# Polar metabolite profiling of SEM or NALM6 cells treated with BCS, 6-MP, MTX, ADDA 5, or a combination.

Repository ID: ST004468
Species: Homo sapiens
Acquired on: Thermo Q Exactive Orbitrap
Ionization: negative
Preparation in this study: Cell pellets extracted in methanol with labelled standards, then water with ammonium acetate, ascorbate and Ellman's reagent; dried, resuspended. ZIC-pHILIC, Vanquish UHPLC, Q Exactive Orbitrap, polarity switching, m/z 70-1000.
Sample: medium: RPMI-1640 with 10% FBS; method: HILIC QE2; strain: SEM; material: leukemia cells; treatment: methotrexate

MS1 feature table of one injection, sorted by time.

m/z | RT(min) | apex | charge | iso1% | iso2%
260.071 | 9.93 | 1.7e5 | - | - | -
306.056 | 9.95 | 9.3e5 | - | - | -
558.066 | 9.95 | 1.7e5 | 1 | 31 | -
247.094 | 9.95 | 4.2e5 | - | - | -
525.037 | 9.95 | 3.7e5 | 1 | 23 | -
251.024 | 9.95 | 3.1e5 | - | - | -
453.089 | 9.95 | 2.9e5 | - | - | -
124.042 | 9.95 | 2.7e5 | - | - | -
259.057 | 9.98 | 7.5e5 | 1 | 13 | -
319.031 | 9.98 | 6.2e5 | 1 | 15 | -
174.964 | 9.98 | 3.0e5 | - | - | -
154.052 | 9.98 | 2.5e5 | - | - | -
979.134 | 9.98 | 2.1e5 | - | - | -
152.037 | 9.98 | 1.9e5 | - | - | -
614.145 | 9.98 | 1.9e5 | - | - | -
341.045 | 9.98 | 1.8e5 | 1 | 14 | -
291.083 | 10.00 | 1.1e6 | - | - | -
363.034 | 10.00 | 5.3e5 | - | - | -
76.012 | 10.00 | 4.3e5 | - | - | -
199.026 | 10.00 | 4.0e5 | - | - | -
193.063 | 10.00 | 2.9e5 | - | - | -
151.052 | 10.00 | 2.5e5 | - | - | -
142.052 | 10.00 | 2.2e5 | - | - | -
196.062 | 10.00 | 2.1e5 | - | - | -
199.992 | 10.00 | 2.0e5 | - | - | -
226.019 | 10.00 | 1.7e5 | - | - | -
275.041 | 10.02 | 1.6e6 | 1 | 14 | -
446.034 | 10.02 | 3.3e5 | - | - | -
364.069 | 10.02 | 2.2e5 | - | - | -
136.042 | 10.03 | 3.2e5 | - | - | -
335.043 | 10.03 | 2.2e5 | - | - | -
166.055 | 10.03 | 1.7e5 | - | - | -
248.078 | 10.05 | 3.3e5 | - | - | -
213.002 | 10.05 | 3.1e5 | - | - | -
267.072 | 10.05 | 2.8e5 | - | - | -
155.036 | 10.05 | 2.4e5 | - | - | -
151.995 | 10.05 | 2.1e5 | - | - | -
135.031 | 10.08 | 2.4e6 | 1 | 5 | 8
413.066 | 10.08 | 9.0e5 | - | - | -
81.046 | 10.08 | 1.8e5 | - | - | -
110.992 | 10.08 | 1.8e5 | - | - | -
274.057 | 10.10 | 9.8e5 | 1 | 12 | -
189.053 | 10.10 | 4.7e5 | - | - | -
249.062 | 10.10 | 4.5e5 | - | - | -
365.084 | 10.10 | 3.2e5 | - | - | -
289.020 | 10.10 | 3.0e5 | - | - | -
458.040 | 10.10 | 2.8e5 | 1 | 26 | -
191.011 | 10.10 | 2.6e5 | - | - | -
147.025 | 10.10 | 2.2e5 | - | - | -
219.051 | 10.10 | 1.9e5 | - | - | -
71.014 | 10.13 | 2.0e6 | - | - | -
457.056 | 10.13 | 4.2e5 | - | - | -
382.080 | 10.13 | 3.0e5 | 1 | 25 | -
232.047 | 10.13 | 2.2e5 | - | - | -
122.992 | 10.13 | 1.8e5 | - | - | -
381.543 | 10.14 | 2.4e5 | - | - | -
257.981 | 10.15 | 1.9e6 | 1 | 12 | 17
218.031 | 10.15 | 5.8e5 | - | - | -
381.048 | 10.15 | 3.8e5 | - | - | -
138.987 | 10.15 | 3.6e5 | - | - | -
307.989 | 10.15 | 3.0e5 | - | - | -
229.987 | 10.15 | 2.1e5 | - | - | -
396.971 | 10.15 | 1.7e5 | - | - | -
129.059 | 10.15 | 1.7e5 | - | - | -
276.987 | 10.15 | 1.7e5 | - | - | -
147.024 | 10.17 | 5.4e5 | - | - | -
146.983 | 10.17 | 2.9e5 | - | - | -
481.040 | 10.17 | 2.9e5 | 2 | 41 | -
318.095 | 10.17 | 2.4e5 | - | - | -
86.025 | 10.17 | 2.1e5 | - | - | -
346.056 | 10.19 | 2.7e5 | - | - | -
278.947 | 10.20 | 7.9e5 | - | - | -
152.982 | 10.20 | 5.6e5 | - | - | -
128.000 | 10.20 | 4.6e5 | - | - | -
89.024 | 10.22 | 2.6e6 | - | - | -
135.031 | 10.22 | 2.3e6 | - | - | -
302.534 | 10.22 | 1.9e6 | 2 | 29 | -
279.939 | 10.22 | 9.2e5 | 1 | 9 | -
339.057 | 10.22 | 8.8e5 | - | - | -
566.114 | 10.22 | 4.0e5 | - | - | -
167.046 | 10.22 | 2.8e5 | - | - | -
190.950 | 10.22 | 2.4e5 | - | - | -
113.007 | 10.22 | 2.2e5 | - | - | -
414.070 | 10.22 | 2.1e5 | - | - | -
191.038 | 10.22 | 1.9e5 | - | - | -
191.011 | 10.25 | 1.0e6 | - | - | -
129.015 | 10.25 | 7.0e5 | - | - | -
444.017 | 10.25 | 2.2e5 | - | - | -
147.026 | 10.27 | 9.5e5 | - | - | -
73.029 | 10.27 | 7.7e5 | - | - | -
584.125 | 10.27 | 5.0e5 | 1 | 25 | -
613.142 | 10.27 | 3.3e5 | - | - | -
342.076 | 10.27 | 2.4e5 | - | - | -
602.135 | 10.27 | 2.4e5 | - | - | -
100.988 | 10.27 | 2.2e5 | - | - | -
820.087 | 10.27 | 2.0e5 | - | - | -
199.171 | 10.27 | 1.9e5 | - | - | -
129.040 | 10.27 | 1.7e5 | - | - | -
122.992 | 10.27 | 1.7e5 | - | - | -
361.018 | 10.29 | 2.9e5 | - | - | -
147.035 | 10.30 | 2.0e6 | - | - | -
443.014 | 10.30 | 1.3e6 | - | - | -
147.038 | 10.30 | 9.3e5 | - | - | -
635.042 | 10.30 | 5.0e5 | - | - | -
259.984 | 10.30 | 2.7e5 | - | - | -
307.989 | 10.30 | 2.5e5 | - | - | -
586.993 | 10.30 | 2.2e5 | - | - | -
216.020 | 10.30 | 1.9e5 | - | - | -
308.981 | 10.30 | 1.8e5 | - | - | -
341.975 | 10.30 | 1.8e5 | - | - | -
408.059 | 10.30 | 1.8e5 | - | - | -
365.054 | 10.31 | 3.8e5 | - | - | -
89.024 | 10.32 | 2.9e6 | - | - | -
428.057 | 10.32 | 2.9e6 | - | - | -
131.000 | 10.32 | 1.6e6 | - | - | -
341.073 | 10.32 | 1.3e6 | - | - | -
423.040 | 10.32 | 1.0e6 | - | - | -
441.050 | 10.32 | 7.5e5 | - | - | -
393.037 | 10.32 | 4.3e5 | 1 | 19 | -
361.039 | 10.32 | 4.2e5 | - | - | -
512.090 | 10.32 | 4.0e5 | 1 | 32 | -
755.079 | 10.32 | 3.1e5 | - | - | -
193.036 | 10.32 | 2.4e5 | - | - | -
530.100 | 10.34 | 3.2e5 | - | - | -
183.972 | 10.34 | 1.7e6 | - | - | -
161.010 | 10.34 | 6.6e5 | - | - | -
86.001 | 10.34 | 4.5e5 | - | - | -
251.017 | 10.34 | 3.3e5 | - | - | -
337.042 | 10.34 | 2.8e5 | - | - | -
303.083 | 10.34 | 1.8e5 | - | - | -
390.037 | 10.36 | 2.8e6 | - | - | -
617.032 | 10.36 | 9.2e5 | 1 | 24 | -
405.029 | 10.36 | 5.1e5 | - | - | -
599.020 | 10.36 | 5.0e5 | 1 | 26 | 6
227.961 | 10.37 | 1.0e6 | - | - | -
191.012 | 10.37 | 9.4e5 | - | - | -
73.029 | 10.37 | 7.8e5 | - | - | -
211.035 | 10.37 | 7.0e5 | - | - | -
343.029 | 10.37 | 6.3e5 | - | - | -
281.028 | 10.37 | 5.9e5 | - | - | -
465.089 | 10.37 | 5.6e5 | - | - | -
208.047 | 10.37 | 5.1e5 | - | - | -
520.991 | 10.37 | 3.2e5 | 1 | 31 | -
258.062 | 10.37 | 2.3e5 | - | - | -
187.026 | 10.37 | 2.1e5 | - | - | -
263.017 | 10.37 | 1.9e5 | - | - | -
619.083 | 10.37 | 1.8e5 | - | - | -
94.030 | 10.37 | 1.8e5 | - | - | -
375.068 | 10.37 | 1.7e5 | - | - | -
429.059 | 10.39 | 7.2e5 | - | - | -
425.003 | 10.39 | 1.4e6 | 1 | 18 | -
129.025 | 10.39 | 7.7e5 | - | - | -
146.984 | 10.39 | 5.4e5 | - | - | -
382.965 | 10.39 | 4.7e5 | - | - | -
128.982 | 10.39 | 4.4e5 | - | - | -
112.989 | 10.39 | 4.3e5 | - | - | -
190.952 | 10.39 | 4.3e5 | - | - | -
129.027 | 10.39 | 3.4e5 | - | - | -
86.987 | 10.39 | 3.4e5 | - | - | -
155.000 | 10.39 | 3.2e5 | - | - | -
601.071 | 10.39 | 3.1e5 | 1 | 17 | -
299.039 | 10.39 | 2.8e5 | - | - | -
558.096 | 10.39 | 2.4e5 | - | - | -
576.107 | 10.39 | 1.7e5 | - | - | -
217.016 | 10.42 | 6.0e5 | - | - | -
347.043 | 10.42 | 3.1e5 | - | - | -
276.072 | 10.42 | 2.8e5 | - | - | -
502.980 | 10.42 | 2.6e5 | - | - | -
461.024 | 10.42 | 2.5e5 | - | - | -
251.041 | 10.42 | 2.2e5 | - | - | -
289.068 | 10.42 | 2.2e5 | - | - | -
136.042 | 10.42 | 2.1e5 | - | - | -
231.051 | 10.42 | 2.0e5 | - | - | -
204.052 | 10.42 | 1.8e5 | - | - | -
366.068 | 10.44 | 1.2e6 | 1 | 19 | 6
294.083 | 10.44 | 1.5e6 | 1 | 12 | -
191.012 | 10.44 | 6.4e5 | - | - | -
129.016 | 10.44 | 6.1e5 | - | - | -
217.036 | 10.44 | 4.6e5 | - | - | -
504.009 | 10.44 | 4.0e5 | 1 | 31 | -
190.950 | 10.44 | 2.6e5 | - | - | -
216.052 | 10.44 | 2.5e5 | - | - | -
234.062 | 10.44 | 2.5e5 | - | - | -
118.024 | 10.44 | 1.8e5 | - | - | -
151.052 | 10.44 | 1.8e5 | - | - | -
377.034 | 10.44 | 1.7e5 | - | - | -
147.042 | 10.44 | 1.7e5 | - | - | -
417.053 | 10.47 | 9.2e5 | 1 | 13 | -
147.026 | 10.47 | 5.7e5 | - | - | -
421.024 | 10.47 | 4.6e5 | - | - | -
170.047 | 10.47 | 3.6e5 | - | - | -
615.016 | 10.47 | 2.8e5 | 1 | 16 | -
633.027 | 10.47 | 1.9e5 | 1 | 38 | -
424.042 | 10.49 | 2.2e6 | - | - | -
127.005 | 10.49 | 1.3e6 | - | - | -
399.042 | 10.49 | 1.2e6 | - | - | -
440.998 | 10.49 | 7.8e5 | 1 | 16 | -
368.008 | 10.49 | 4.6e5 | 1 | 21 | -
169.015 | 10.49 | 2.3e5 | - | - | -
122.026 | 10.49 | 2.0e5 | - | - | -
518.975 | 10.49 | 1.9e5 | - | - | -
185.987 | 10.49 | 1.8e5 | - | - | -
233.011 | 10.51 | 3.3e5 | - | - | -
325.078 | 10.51 | 2.4e5 | - | - | -
406.032 | 10.51 | 2.3e6 | - | - | -
72.993 | 10.51 | 5.3e5 | - | - | -
189.022 | 10.51 | 3.7e5 | - | - | -
422.989 | 10.51 | 3.0e5 | - | - | -
520.004 | 10.51 | 2.9e5 | - | - | -
382.063 | 10.51 | 2.6e5 | - | - | -
205.000 | 10.51 | 2.4e5 | - | - | -
201.005 | 10.54 | 7.5e5 | - | - | -
119.000 | 10.54 | 5.0e5 | - | - | -
166.016 | 10.54 | 4.7e5 | - | - | -
456.993 | 10.54 | 2.4e5 | - | - | -
438.022 | 10.54 | 2.3e5 | - | - | -
185.113 | 10.54 | 1.8e5 | - | - | -
118.052 | 10.54 | 1.7e5 | - | - | -
164.029 | 10.56 | 2.2e6 | 1 | 20 | -
228.997 | 10.56 | 1.2e6 | - | - | -
184.026 | 10.56 | 9.7e5 | - | - | -
438.982 | 10.56 | 4.7e5 | 1 | 16 | -
140.037 | 10.56 | 4.4e5 | - | - | -
574.091 | 10.56 | 3.8e5 | 1 | 24 | -
596.073 | 10.56 | 2.9e5 | 1 | 25 | -
155.001 | 10.56 | 2.4e5 | - | - | -
260.041 | 10.56 | 2.4e5 | - | - | -
163.032 | 10.56 | 2.2e5 | - | - | -
598.104 | 10.56 | 1.9e5 | - | - | -
437.019 | 10.58 | 1.5e6 | - | - | -
247.967 | 10.58 | 1.8e5 | - | - | -
154.982 | 10.59 | 3.8e5 | - | - | -
163.019 | 10.59 | 2.2e5 | - | - | -
382.063 | 10.61 | 4.6e5 | - | - | -
114.021 | 10.61 | 1.8e5 | - | - | -
453.994 | 10.63 | 3.4e5 | - | - | -
459.000 | 10.64 | 3.7e5 | - | - | -
190.073 | 10.64 | 3.2e5 | - | - | -
261.109 | 10.64 | 2.1e5 | - | - | -
323.062 | 10.69 | 8.4e5 | - | - | -
421.099 | 10.69 | 1.8e5 | - | - | -
302.052 | 10.71 | 2.5e6 | 1 | 13 | -
333.059 | 10.71 | 6.7e5 | 1 | 11 | -
351.094 | 10.71 | 3.8e5 | 1 | 14 | -
367.052 | 10.73 | 4.5e5 | 1 | 13 | -
338.073 | 10.73 | 2.9e5 | - | - | -
375.038 | 10.73 | 2.2e5 | - | - | -
337.089 | 10.73 | 1.9e5 | - | - | -
319.078 | 10.73 | 1.8e5 | - | - | -
155.001 | 10.74 | 3.2e5 | - | - | -
94.981 | 10.76 | 2.8e6 | - | - | -
335.976 | 10.76 | 4.7e5 | - | - | -
407.083 | 10.76 | 2.1e5 | - | - | -
395.063 | 10.78 | 2.1e5 | - | - | -
407.009 | 10.78 | 2.0e5 | - | - | -
578.960 | 10.79 | 2.0e6 | 1 | 25 | -
392.016 | 10.79 | 1.2e6 | - | - | -
88.988 | 10.79 | 4.6e5 | - | - | -
125.026 | 10.79 | 2.9e5 | - | - | -
348.026 | 10.79 | 2.7e5 | - | - | -
361.022 | 10.81 | 7.7e5 | 1 | 12 | -
360.026 | 10.81 | 2.1e5 | - | - | -
161.047 | 10.81 | 1.5e6 | 1 | 8 | -
349.022 | 10.81 | 1.1e6 | 1 | 10 | 2
376.021 | 10.81 | 7.0e5 | - | - | -
379.966 | 10.81 | 4.1e5 | 1 | 15 | -
333.027 | 10.81 | 4.1e5 | - | - | -
141.021 | 10.81 | 3.4e5 | - | - | -
365.054 | 10.81 | 3.2e5 | 1 | 14 | -
369.031 | 10.81 | 2.6e5 | - | - | -
292.067 | 10.81 | 2.2e5 | 1 | 21 | -
410.988 | 10.81 | 1.8e5 | - | - | -
377.017 | 10.83 | 2.6e6 | 1 | 12 | 3
362.005 | 10.83 | 7.5e5 | - | - | -
394.031 | 10.83 | 7.4e5 | - | - | -
580.955 | 10.83 | 2.7e5 | 1 | 30 | -
247.027 | 10.83 | 1.7e5 | - | - | -
177.005 | 10.84 | 2.8e6 | 1 | 6 | -
319.012 | 10.84 | 1.0e6 | 1 | 12 | -
121.031 | 10.84 | 3.5e5 | - | - | -
198.987 | 10.84 | 3.1e5 | - | - | -
453.089 | 10.84 | 2.8e5 | 1 | 24 | -
318.015 | 10.84 | 2.6e5 | - | - | -
135.058 | 10.84 | 2.0e5 | - | - | -
203.001 | 10.84 | 1.9e5 | - | - | -
116.984 | 10.84 | 1.8e5 | - | - | -
115.005 | 10.86 | 2.2e6 | - | - | -
183.042 | 10.86 | 1.8e5 | - | - | -
350.073 | 10.89 | 3.6e5 | - | - | -
322.078 | 10.89 | 2.1e5 | - | - | -
321.027 | 10.89 | 1.7e5 | - | - | -
273.073 | 10.91 | 2.3e6 | 1 | 10 | 2
192.052 | 10.91 | 1.5e6 | 1 | 8 | -
345.058 | 10.91 | 1.1e6 | 1 | 16 | -
243.062 | 10.91 | 9.0e5 | 1 | 12 | -
466.092 | 10.91 | 3.1e5 | 1 | 23 | -
78.959 | 10.91 | 2.9e5 | - | - | -
213.052 | 10.91 | 2.7e5 | - | - | -
356.063 | 10.91 | 2.6e5 | 1 | 20 | -
359.007 | 10.91 | 2.2e5 | 1 | 9 | -
121.042 | 10.91 | 2.0e5 | - | - | -
242.055 | 10.91 | 1.8e5 | - | - | -
236.042 | 10.93 | 2.7e5 | - | - | -
171.140 | 10.93 | 1.9e5 | - | - | -
165.020 | 10.93 | 1.8e5 | - | - | -
465.089 | 10.95 | 1.6e6 | - | - | -
96.970 | 10.96 | 1.2e6 | - | - | -
170.995 | 10.96 | 9.2e5 | - | - | -
321.047 | 10.96 | 9.2e5 | - | - | -
365.036 | 10.96 | 6.2e5 | 1 | 13 | 18
88.988 | 10.96 | 5.4e5 | - | - | -
174.014 | 10.96 | 2.0e5 | - | - | -
257.042 | 10.96 | 1.8e5 | - | - | -
338.073 | 10.98 | 4.9e5 | 1 | 13 | -
266.088 | 10.98 | 6.5e5 | 1 | 11 | -
452.049 | 10.98 | 2.3e5 | 1 | 16 | -
201.053 | 10.98 | 2.2e5 | - | - | -
306.083 | 10.98 | 1.9e5 | - | - | -
361.041 | 10.98 | 1.7e5 | - | - | -
206.031 | 10.98 | 1.7e5 | - | - | -
389.017 | 11.01 | 4.1e5 | 1 | 12 | -
118.016 | 11.01 | 2.7e5 | - | - | -
146.011 | 11.01 | 1.8e5 | - | - | -
88.988 | 11.03 | 8.4e5 | - | - | -
440.998 | 11.03 | 2.3e5 | - | - | -
289.034 | 11.03 | 2.1e5 | - | - | -
109.042 | 11.03 | 1.9e5 | - | - | -
149.010 | 11.03 | 1.8e5 | - | - | -
332.062 | 11.06 | 4.8e5 | 1 | 20 | -
237.026 | 11.06 | 2.7e5 | - | - | -
155.001 | 11.06 | 1.9e5 | - | - | -
365.084 | 11.08 | 1.6e6 | 1 | 12 | -
273.025 | 11.08 | 3.3e5 | - | - | -
135.019 | 11.08 | 2.7e5 | - | - | -
86.025 | 11.08 | 2.0e5 | - | - | -
197.010 | 11.08 | 2.0e5 | - | - | -
423.255 | 11.08 | 1.9e5 | - | - | -
135.036 | 11.11 | 1.8e6 | - | - | -
117.021 | 11.11 | 1.5e6 | - | - | -
135.073 | 11.11 | 1.2e6 | - | - | -
207.025 | 11.11 | 3.2e5 | - | - | -
587.980 | 11.11 | 3.1e5 | - | - | -
208.047 | 11.11 | 3.1e5 | - | - | -
439.985 | 11.11 | 2.2e5 | 1 | 44 | -
452.993 | 11.11 | 1.7e5 | - | - | -
88.988 | 11.13 | 1.3e6 | - | - | -
647.006 | 11.13 | 1.1e6 | 1 | 22 | -
279.053 | 11.13 | 9.5e5 | - | - | -
534.970 | 11.13 | 6.6e5 | - | - | -
99.009 | 11.13 | 6.4e5 | - | - | -
78.959 | 11.13 | 5.5e5 | - | - | -
393.905 | 11.13 | 2.9e5 | - | - | -
458.040 | 11.13 | 2.5e5 | - | - | -
331.494 | 11.13 | 2.0e5 | 2 | 42 | -
311.062 | 11.13 | 1.8e5 | - | - | -
422.787 | 11.13 | 1.7e5 | - | - | -
95.980 | 11.13 | 1.7e5 | - | - | -
437.006 | 11.15 | 1.7e5 | - | - | -
415.037 | 11.16 | 1.7e6 | 1 | 14 | -
264.473 | 11.16 | 8.3e5 | 2 | 21 | -
367.486 | 11.16 | 7.1e5 | 2 | 31 | -
303.036 | 11.16 | 3.3e5 | - | - | -
424.055 | 11.16 | 1.9e5 | - | - | -
452.983 | 11.16 | 1.8e5 | - | - | -
105.758 | 11.16 | 1.7e5 | - | - | -
392.904 | 11.18 | 1.4e6 | - | - | -
422.999 | 11.18 | 3.3e5 | 1 | 15 | -
426.021 | 11.18 | 3.0e6 | 1 | 12 | 5
134.049 | 11.18 | 1.7e6 | - | - | -
89.024 | 11.18 | 1.4e6 | - | - | -
438.982 | 11.18 | 1.3e6 | - | - | -
307.048 | 11.18 | 1.1e6 | - | - | -
282.020 | 11.18 | 5.2e5 | 2 | 33 | -
71.014 | 11.18 | 4.7e5 | - | - | -
306.052 | 11.18 | 2.7e5 | - | - | -
158.926 | 11.18 | 2.2e5 | - | - | -
535.972 | 11.18 | 1.7e5 | - | - | -
545.968 | 11.20 | 4.0e5 | 1 | 42 | -
516.974 | 11.20 | 2.4e5 | 2 | 38 | -
100.040 | 11.20 | 5.8e5 | - | - | -
135.040 | 11.20 | 4.0e5 | - | - | -
423.047 | 11.20 | 3.3e5 | - | - | -
278.057 | 11.20 | 2.6e5 | - | - | -
281.051 | 11.20 | 2.6e5 | - | - | -
563.936 | 11.20 | 1.9e5 | - | - | -
422.794 | 11.20 | 1.8e5 | - | - | -
379.033 | 11.23 | 1.2e6 | - | - | -
363.068 | 11.23 | 7.9e5 | 1 | 14 | -
423.053 | 11.23 | 5.8e5 | - | - | -
457.996 | 11.23 | 4.4e5 | - | - | -
207.026 | 11.23 | 3.5e5 | - | - | -
378.037 | 11.23 | 3.4e5 | - | - | -
281.464 | 11.23 | 2.5e5 | - | - | -
402.995 | 11.25 | 7.4e5 | 1 | 10 | -
350.042 | 11.25 | 4.1e5 | - | - | -
207.005 | 11.25 | 2.7e5 | - | - | -
307.067 | 11.25 | 2.4e5 | - | - | -
352.041 | 11.25 | 2.0e5 | - | - | -
166.055 | 11.25 | 1.7e5 | - | - | -
437.019 | 11.28 | 1.4e6 | - | - | -
